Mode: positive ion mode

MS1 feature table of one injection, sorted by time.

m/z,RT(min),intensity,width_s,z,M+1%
311.029,11.59,1.0e1,5,-,-
261.223,11.60,4.7e1,4,-,-
309.031,11.60,1.7e1,4,-,-
128.956,11.61,3.2e1,7,-,-
186.955,11.61,3.0e1,6,-,-
635.201,11.61,2.7e1,7,-,-
112.959,11.61,1.7e1,12,-,-
581.268,11.61,1.2e1,4,-,-
571.234,11.61,1.2e1,5,-,-
282.916,11.61,1.1e1,4,-,-
128.952,11.63,4.2e1,24,-,-
633.199,11.63,2.1e1,6,-,-
154.991,11.64,2.9e1,6,-,-
213.895,11.64,7.1e0,5,-,-
241.886,11.65,3.7e1,6,-,-
144.973,11.65,8.1e0,4,-,-
111.983,11.66,1.7e1,6,-,-
130.967,11.67,3.0e1,13,-,-
201.003,11.67,1.7e1,5,1,18
100.508,11.68,4.9e1,54,-,-
165.983,11.68,1.7e1,11,-,-
313.908,11.68,1.0e1,5,-,-
153.984,11.68,8.9e0,6,-,-
184.983,11.69,3.6e1,3,-,-
138.978,11.69,9.1e0,5,-,-
597.301,11.71,4.5e1,5,-,-
186.965,11.72,4.2e1,7,-,-
112.517,11.72,2.6e1,14,-,-
145.952,11.73,2.3e1,6,-,-
100.011,11.74,1.3e1,17,-,-
650.213,11.74,1.0e1,5,-,-
139.990,11.75,5.0e1,4,-,-
165.990,11.75,1.4e1,2,-,-
213.886,11.75,7.1e0,3,-,-
115.965,11.76,4.4e1,26,-,-
171.992,11.77,9.1e0,4,-,-
109.018,11.77,7.1e0,5,-,-
520.337,11.77,7.1e0,5,-,-
102.090,11.78,1.1e1,12,-,-
182.183,11.78,9.1e0,5,-,-
522.278,11.79,5.0e1,3,-,-
113.014,11.80,2.4e1,15,-,-
114.968,11.80,1.4e1,5,-,-
478.281,11.80,9.1e0,3,-,-
245.877,11.80,9.1e0,6,-,-
156.986,11.80,1.3e1,5,-,-
158.003,11.80,1.0e1,12,-,-
139.019,11.81,7.1e0,6,-,-
111.518,11.82,3.7e1,13,-,-
223.989,11.82,1.4e1,4,-,-
523.283,11.82,1.1e1,3,-,-
792.573,11.82,1.1e1,4,-,-
125.967,11.82,8.1e0,3,-,-
149.992,11.82,8.1e0,3,-,-
182.969,11.84,3.4e1,5,-,-
112.516,11.84,2.5e1,11,-,-
165.985,11.85,1.5e1,7,-,-
142.994,11.86,1.0e1,3,-,-
126.975,11.86,8.1e0,5,-,-
284.911,11.86,7.1e0,5,-,-
109.021,11.86,7.2e0,4,-,-
130.965,11.89,2.7e1,17,-,-
102.095,11.90,1.2e1,6,-,-
454.365,11.90,7.1e0,3,-,-
112.966,11.91,1.1e1,7,-,-
507.269,11.91,1.6e1,4,-,-
213.886,11.91,8.1e0,3,-,-
471.239,11.92,1.1e1,4,-,-
112.519,11.93,2.0e1,7,-,-
143.960,11.94,3.4e1,20,-,-
223.990,11.94,1.7e1,7,-,-
100.009,11.94,1.5e1,5,-,-
165.982,11.94,1.3e1,3,-,-
102.087,11.94,1.0e1,5,-,-
616.463,11.96,2.4e1,4,-,-
621.414,11.96,1.1e1,4,-,-
128.952,11.97,3.2e1,10,-,-
124.959,11.97,7.1e0,5,-,-
577.375,11.97,1.1e1,5,-,-
101.009,11.97,9.0e0,12,-,-
572.438,11.98,4.9e1,6,-,-
112.959,11.98,1.3e1,4,-,-
511.385,11.99,2.2e1,3,-,-
102.091,11.99,1.3e1,4,-,-
125.966,11.99,1.1e1,6,-,-
533.360,12.00,2.3e1,5,-,-
599.412,12.00,7.1e0,5,-,-
185.986,12.01,8.5e0,4,-,-
160.980,12.01,6.8e0,4,-,-
110.519,12.02,9.1e0,14,-,-
149.983,12.02,8.8e0,4,-,-
111.979,12.02,1.3e1,5,-,-
490.339,12.02,9.1e0,6,-,-
485.390,12.03,2.9e1,4,-,-
498.400,12.03,2.4e1,6,-,-
371.281,12.04,1.3e1,6,-,-
241.883,12.05,4.3e1,15,-,-
184.987,12.06,4.7e1,4,-,-
223.986,12.06,1.6e1,4,-,-
486.400,12.06,7.1e0,5,-,-
